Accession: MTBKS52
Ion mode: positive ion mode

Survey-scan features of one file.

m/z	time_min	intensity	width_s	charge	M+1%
114.970	12.36	1.0e1	4	-	-
455.202	12.37	1.0e1	3	-	-
130.966	12.38	2.2e1	6	-	-
147.960	12.39	1.0e1	4	-	-
117.960	12.40	1.4e1	4	-	-
243.879	12.41	2.1e1	4	-	-
157.082	12.41	1.4e1	6	-	-
449.271	12.41	1.3e1	4	-	-
112.951	12.42	1.0e1	4	-	-
480.299	12.43	1.9e1	8	-	-
100.012	12.43	1.7e1	5	-	-
137.956	12.43	1.6e1	5	-	-
156.984	12.43	1.5e1	5	-	-
124.953	12.45	1.2e1	7	-	-
284.894	12.45	1.0e1	3	-	-
140.992	12.46	3.3e1	10	-	-
113.012	12.46	2.7e1	7	-	-
313.896	12.46	1.1e1	4	-	-
605.423	12.46	1.1e1	6	-	-
141.959	12.46	6.4e1	4	-	-
241.879	12.46	3.9e1	11	-	-
523.342	12.46	2.8e1	4	-	-
157.079	12.46	1.9e1	11	-	-
143.958	12.47	5.7e1	32	-	-
182.962	12.47	5.1e1	8	-	-
186.964	12.47	4.9e1	6	-	-
245.870	12.47	1.4e1	6	-	-
108.963	12.47	1.1e1	5	-	-
108.960	12.48	1.4e1	11	-	-
473.335	12.49	2.4e1	4	-	-
101.005	12.49	1.3e1	10	-	-
101.067	12.50	1.8e1	11	-	-
142.989	12.50	1.6e1	5	-	-
144.987	12.51	1.0e1	5	-	-
140.954	12.52	2.1e1	3	-	-
111.980	12.52	1.4e1	7	-	-
154.969	12.53	3.9e1	11	-	-
111.516	12.53	3.9e1	5	-	-
126.965	12.54	1.3e1	4	-	-
165.981	12.56	2.6e1	7	-	-
512.415	12.56	2.1e1	3	-	-
245.876	12.56	1.7e1	4	-	-
284.904	12.56	1.4e1	6	-	-
101.502	12.57	1.0e1	4	-	-
140.954	12.57	2.8e1	5	-	-
223.978	12.57	2.5e1	6	-	-
195.990	12.57	1.1e1	3	-	-
165.985	12.58	2.5e1	2	-	-
433.230	12.58	1.1e1	4	-	-
149.983	12.59	1.4e1	3	-	-
112.513	12.62	3.2e1	3	-	-
149.021	12.62	2.0e1	7	-	-
157.084	12.62	1.8e1	4	-	-
138.968	12.63	1.8e1	3	-	-
371.282	12.64	1.0e1	4	-	-
473.330	12.65	5.3e1	7	-	-
474.348	12.66	2.2e1	7	-	-
128.951	12.68	2.6e1	7	-	-
169.974	12.68	1.2e1	8	-	-
182.964	12.68	6.1e1	22	-	-
451.348	12.70	1.6e1	5	-	-
124.957	12.70	1.4e1	7	-	-
101.010	12.70	1.1e1	3	-	-
154.965	12.71	3.4e1	5	-	-
243.881	12.71	2.9e1	9	-	-
337.270	12.71	2.2e1	5	1	32
145.948	12.71	2.2e1	5	-	-
367.375	12.71	2.0e1	6	-	-
512.413	12.71	1.7e1	8	-	-
469.381	12.71	1.1e1	4	-	-
313.896	12.71	1.0e1	6	-	-
517.366	12.72	3.2e1	6	-	-
473.337	12.73	5.0e1	7	-	-
468.384	12.73	1.8e1	4	-	-
101.504	12.73	1.3e1	8	-	-
140.992	12.74	3.3e1	11	-	-
156.984	12.74	1.3e1	5	-	-
286.896	12.74	1.0e1	4	-	-
178.993	12.74	1.4e1	6	-	-
385.294	12.75	3.8e1	5	-	-
137.962	12.75	2.3e1	9	-	-
284.894	12.75	1.2e1	5	-	-
117.956	12.76	1.4e1	8	-	-
165.983	12.78	2.8e1	7	-	-
157.998	12.78	1.8e1	6	-	-
100.010	12.79	1.7e1	5	-	-
144.977	12.79	1.6e1	4	-	-
140.996	12.79	3.5e1	3	-	-
241.884	12.80	3.7e1	5	1	19
367.369	12.80	2.2e1	4	-	-
111.978	12.80	1.2e1	5	-	-
159.961	12.80	1.0e1	6	-	-
473.340	12.81	5.7e1	7	-	-
163.986	12.81	1.3e1	8	-	-
128.950	12.82	2.5e1	27	-	-
245.877	12.82	1.3e1	4	-	-
108.962	12.84	1.4e1	7	-	-
341.274	12.84	1.3e1	3	-	-
124.963	12.84	1.1e1	4	-	-
429.316	12.85	6.6e1	8	-	-
145.950	12.85	2.5e1	3	-	-
138.969	12.85	2.1e1	3	-	-
337.272	12.85	1.9e1	8	-	-
195.991	12.85	1.6e1	10	-	-
223.988	12.87	3.0e1	6	-	-
241.884	12.88	3.0e1	3	-	-
126.966	12.90	1.4e1	3	-	-
112.953	12.90	1.1e1	7	-	-
510.341	12.90	1.0e1	3	-	-
385.289	12.90	6.6e1	11	-	-
112.515	12.90	3.2e1	23	-	-
367.372	12.90	1.9e1	8	-	-
101.006	12.90	1.1e1	4	-	-
243.881	12.91	3.2e1	6	-	-
140.989	12.91	3.0e1	3	-	-
101.506	12.91	1.1e1	6	-	-
115.964	12.92	4.7e1	31	-	-
154.965	12.92	3.6e1	10	-	-
100.007	12.92	1.6e1	5	-	-
130.962	12.92	1.6e1	6	-	-
101.070	12.92	1.5e1	7	-	-
451.344	12.92	1.3e1	4	-	-
386.282	12.92	1.3e1	5	-	-
223.983	12.93	3.3e1	6	-	-
341.260	12.93	2.4e1	6	-	-
137.960	12.93	2.0e1	8	-	-
337.265	12.93	1.7e1	3	-	-
108.962	12.93	1.2e1	5	-	-
124.958	12.93	1.1e1	5	-	-
256.903	12.94	1.1e1	3	-	-
157.997	12.95	1.1e1	7	-	-
385.286	12.96	5.9e1	11	-	-
241.880	12.96	4.5e1	5	-	-
223.986	12.96	3.2e1	4	-	-
178.986	12.96	1.2e1	3	-	-
182.962	12.97	5.6e1	6	-	-
125.964	12.97	1.4e1	7	-	-
313.898	12.97	1.2e1	5	-	-
101.504	12.98	1.6e1	3	-	-
101.005	12.98	1.5e1	2	-	-
141.957	12.99	6.2e1	6	-	-
154.970	13.00	4.4e1	6	-	-
128.947	13.00	1.9e1	3	-	-
363.309	13.01	2.0e1	6	-	-
111.518	13.02	5.3e1	48	-	-
113.013	13.03	2.9e1	27	-	-
386.294	13.03	1.6e1	6	-	-
117.958	13.03	1.5e1	3	-	-
143.062	13.03	1.0e1	10	-	-
143.957	13.04	5.9e1	29	-	-
366.367	13.06	4.6e1	11	-	-
157.079	13.06	2.3e1	6	-	-
526.423	13.06	1.3e1	3	-	-
153.958	13.06	1.1e1	6	-	-
113.962	13.08	4.8e1	30	-	-
137.965	13.08	2.1e1	5	-	-
125.968	13.08	1.4e1	7	-	-
158.960	13.09	5.9e1	28	-	-
223.984	13.09	4.2e1	10	-	-
241.881	13.09	3.8e1	5	-	-
112.515	13.09	3.0e1	13	-	-
157.083	13.09	1.5e1	11	-	-
619.424	13.09	1.4e1	3	-	-
335.254	13.09	1.1e1	3	-	-
108.958	13.09	1.0e1	3	-	-
575.400	13.10	1.9e1	6	-	-
156.983	13.10	1.0e1	3	-	-
154.969	13.11	4.5e1	5	-	-
100.010	13.11	3.0e1	41	-	-
141.985	13.12	3.2e1	3	-	-
142.985	13.12	2.8e1	8	-	-
337.269	13.12	2.7e1	11	-	-
111.978	13.12	1.3e1	6	-	-
149.989	13.12	1.5e1	3	-	-
896.471	13.12	1.1e1	7	-	-
112.956	13.12	1.1e1	4	-	-
549.411	13.12	1.0e1	3	-	-
256.906	13.14	1.2e1	7	-	-
184.980	13.15	5.8e1	5	-	-
128.948	13.15	1.8e1	7	-	-
282.905	13.15	1.2e1	5	-	-
223.989	13.17	3.8e1	3	-	-
341.265	13.17	3.4e1	3	-	-
243.881	13.18	3.5e1	5	-	-
419.263	13.19	1.0e1	5	-	-
115.963	13.20	3.8e1	19	-	-
313.900	13.20	1.5e1	6	-	-
101.504	13.22	2.0e1	17	-	-
606.602	13.23	1.0e1	4	-	-
138.974	13.23	2.3e1	11	-	-
143.065	13.23	1.0e1	4	-	-
341.255	13.24	3.1e1	3	-	-
101.066	13.24	1.7e1	5	-	-
141.956	13.25	6.1e1	13	-	-
178.985	13.25	1.2e1	5	-	-
286.891	13.25	1.0e1	2	-	-
140.991	13.26	4.5e1	8	-	-
243.885	13.26	4.1e1	4	-	-
531.376	13.26	3.2e1	10	-	-
101.008	13.26	1.4e1	10	-	-
385.284	13.26	1.2e1	4	-	-
111.974	13.27	1.5e1	6	-	-
186.973	13.28	4.3e1	3	-	-
223.989	13.28	3.5e1	3	-	-
145.954	13.28	3.0e1	11	-	-
165.985	13.28	2.5e1	8	-	-
195.988	13.29	1.1e1	7	-	-
112.511	13.30	2.9e1	5	-	-
101.071	13.30	2.2e1	13	-	-
142.988	13.30	2.0e1	6	-	-
140.997	13.31	3.5e1	8	-	-
366.371	13.31	2.0e1	5	-	-
526.414	13.31	1.4e1	4	-	-
465.263	13.32	2.1e1	4	-	-
241.881	13.33	4.3e1	19	-	-
165.980	13.33	3.2e1	6	-	-
154.970	13.34	3.1e1	4	-	-
137.963	13.34	1.8e1	7	-	-
312.261	13.34	1.3e1	4	-	-
101.505	13.34	1.4e1	9	-	-
366.364	13.34	1.4e1	5	-	-
108.959	13.34	1.1e1	12	-	-
341.359	13.35	4.8e1	13	-	-
182.964	13.36	5.8e1	4	-	-
113.962	13.36	3.6e1	14	-	-
341.260	13.36	1.9e1	3	-	-
506.253	13.36	1.1e1	7	-	-
101.958	13.36	1.0e1	5	-	-
128.952	13.37	1.7e1	3	-	-
539.173	13.37	1.7e1	3	-	-
113.960	13.38	3.1e1	5	-	-
195.991	13.38	1.1e1	3	-	-
311.250	13.39	5.5e1	5	-	-
491.270	13.39	2.1e1	5	-	-
124.954	13.39	1.1e1	6	-	-
223.986	13.39	4.5e1	4	-	-
353.256	13.39	1.2e1	4	-	-
447.237	13.40	1.9e1	5	-	-
117.957	13.40	1.5e1	7	-	-
165.986	13.41	2.7e1	7	-	-
505.244	13.42	3.3e1	7	-	-
154.963	13.42	3.2e1	10	-	-
157.084	13.42	2.1e1	6	-	-
311.255	13.43	6.7e1	4	-	-
366.369	13.43	1.3e1	6	-	-
114.014	13.43	1.2e1	3	-	-
182.962	13.44	6.5e1	5	-	-
140.951	13.44	2.2e1	3	-	-
483.278	13.44	1.2e1	5	-	-
145.958	13.45	2.7e1	5	-	-
509.268	13.45	1.3e1	4	-	-
101.008	13.46	1.4e1	3	-	-
195.987	13.46	1.2e1	8	-	-
125.958	13.46	1.1e1	5	-	-
245.876	13.47	1.6e1	3	-	-
482.403	13.47	1.5e1	4	-	-
138.974	13.49	2.0e1	9	-	-
115.966	13.50	2.6e1	4	-	-
284.907	13.51	1.7e1	12	-	-
117.960	13.52	1.7e1	7	-	-
154.968	13.54	3.9e1	9	-	-
142.985	13.54	2.3e1	7	-	-
182.961	13.55	5.7e1	2	-	-
243.883	13.55	4.1e1	4	-	-
312.258	13.55	1.5e1	13	-	-
399.304	13.55	1.2e1	5	-	-
101.009	13.55	1.1e1	5	-	-
443.321	13.56	2.7e1	5	-	-
473.252	13.56	1.8e1	4	-	-
539.180	13.56	1.7e1	8	-	-
311.254	13.57	6.7e1	15	-	-
223.984	13.57	4.7e1	5	-	-
505.241	13.57	3.1e1	11	-	-
341.350	13.57	2.8e1	5	-	-
101.071	13.57	1.9e1	4	-	-
241.884	13.58	4.0e1	13	-	-
158.959	13.58	3.2e1	4	-	-
113.964	13.58	3.1e1	6	-	-
140.949	13.58	2.4e1	8	-	-
101.508	13.59	1.2e1	5	-	-
447.246	13.60	2.0e1	9	-	-
506.262	13.60	1.0e1	4	-	-
182.960	13.61	5.7e1	6	-	-
473.263	13.61	1.7e1	3	-	-
115.963	13.61	3.5e1	26	-	-
154.964	13.63	3.7e1	8	-	-
165.982	13.63	3.1e1	16	-	-
128.947	13.63	1.4e1	15	-	-
302.972	13.63	1.1e1	4	-	-
163.984	13.63	1.1e1	4	-	-
243.885	13.64	5.4e1	5	-	-
113.014	13.64	3.6e1	10	-	-
156.986	13.64	1.9e1	3	-	-
531.359	13.64	1.4e1	3	-	-
600.397	13.64	1.3e1	3	-	-
566.547	13.67	1.3e1	6	-	-
443.326	13.67	3.2e1	10	-	-
185.980	13.67	1.4e1	6	-	-
506.241	13.67	1.3e1	2	-	-
286.908	13.67	1.3e1	3	-	-
256.913	13.68	1.8e1	4	-	-
108.961	13.69	1.1e1	5	-	-
112.514	13.70	3.2e1	27	-	-
138.968	13.70	1.6e1	5	-	-
183.962	13.70	1.1e1	4	-	-
100.955	13.70	1.1e1	8	-	-
165.987	13.71	2.6e1	8	-	-
157.084	13.71	2.3e1	9	-	-
145.955	13.72	2.6e1	4	-	-
154.966	13.73	3.2e1	8	-	-
101.071	13.73	2.3e1	6	-	-
158.956	13.74	2.8e1	8	-	-
113.964	13.75	3.4e1	4	-	-
112.516	13.75	3.2e1	8	-	-
524.363	13.76	3.6e1	12	-	-
245.877	13.76	2.0e1	4	-	-
140.996	13.77	4.3e1	7	-	-
313.900	13.77	1.6e1	11	-	-
141.979	13.78	5.1e1	5	-	-
223.985	13.78	4.8e1	11	-	-
186.975	13.79	4.3e1	4	-	-
539.176	13.79	1.8e1	7	-	-
142.987	13.80	3.2e1	7	-	-
505.245	13.80	3.1e1	4	-	-
140.954	13.80	2.3e1	6	-	-
447.245	13.81	1.6e1	3	-	-
243.880	13.82	4.8e1	14	-	-
138.974	13.82	2.3e1	8	-	-
117.958	13.82	1.7e1	10	-	-
125.970	13.82	1.7e1	7	-	-
311.251	13.83	5.3e1	4	-	-
113.961	13.83	2.8e1	8	-	-
182.963	13.84	6.1e1	5	-	-
462.408	13.84	1.0e1	5	-	-
284.910	13.85	1.9e1	4	-	-
751.507	13.86	1.7e1	7	-	-
312.260	13.86	1.6e1	2	-	-
564.534	13.86	1.5e1	5	-	-
566.554	13.86	1.0e1	7	-	-
101.067	13.87	2.1e1	10	-	-
128.947	13.87	1.8e1	8	-	-
466.420	13.87	1.2e1	5	-	-
137.960	13.88	1.6e1	7	-	-
112.516	13.89	3.6e1	4	-	-
158.956	13.89	2.2e1	7	-	-
113.012	13.90	4.1e1	43	-	-
341.259	13.90	2.1e1	9	-	-
438.405	13.91	1.1e1	3	-	-
154.968	13.92	3.0e1	8	-	-
286.900	13.92	1.3e1	4	-	-
355.265	13.93	1.3e1	4	-	-
662.655	13.93	1.2e1	5	-	-
158.962	13.94	3.0e1	13	-	-
100.008	13.94	2.5e1	12	-	-
311.254	13.94	3.3e1	7	-	-
101.507	13.94	2.0e1	8	-	-
143.069	13.94	1.2e1	6	-	-
141.982	13.97	3.7e1	5	-	-
633.407	13.98	2.3e1	6	-	-
101.965	13.98	1.2e1	6	-	-
599.405	13.99	4.9e1	9	-	-
600.401	13.99	3.2e1	11	-	-
617.402	13.99	3.0e1	5	-	-
224.990	13.99	1.3e1	3	-	-
562.513	13.99	1.2e1	3	-	-
573.385	14.00	1.4e1	5	-	-
241.877	14.00	3.1e1	8	-	-
615.397	14.01	2.2e1	6	-	-
614.485	14.01	1.4e1	5	-	-
101.070	14.02	2.1e1	4	-	-
290.606	14.02	1.0e1	4	-	-
165.986	14.03	2.7e1	16	-	-
616.394	14.03	2.1e1	4	-	-
140.952	14.03	1.7e1	5	-	-
584.458	14.03	1.1e1	5	-	-
113.964	14.04	2.1e1	6	-	-
138.973	14.05	2.2e1	11	-	-
531.386	14.05	1.8e1	4	-	-
512.502	14.05	1.0e1	4	-	-
485.118	14.05	2.6e1	9	-	-
633.396	14.05	2.3e1	4	-	-
112.514	14.06	3.4e1	13	-	-
154.963	14.06	2.8e1	7	-	-
101.504	14.06	1.9e1	5	-	-
125.964	14.06	1.2e1	8	-	-
487.099	14.06	1.1e1	8	-	-
141.983	14.07	3.5e1	5	-	-
707.488	14.07	1.2e1	7	-	-
145.953	14.08	3.5e1	17	-	-
115.962	14.08	3.3e1	5	-	-
355.283	14.08	1.6e1	4	-	-
490.436	14.08	1.3e1	5	-	-
158.957	14.09	2.3e1	6	-	-
100.009	14.09	2.2e1	12	-	-
271.089	14.10	2.5e1	5	-	-
452.414	14.10	1.6e1	9	-	-
110.017	14.10	2.6e1	9	-	-
527.232	14.11	1.6e1	6	-	-
601.429	14.11	1.1e1	4	-	-
486.101	14.12	1.6e1	6	-	-
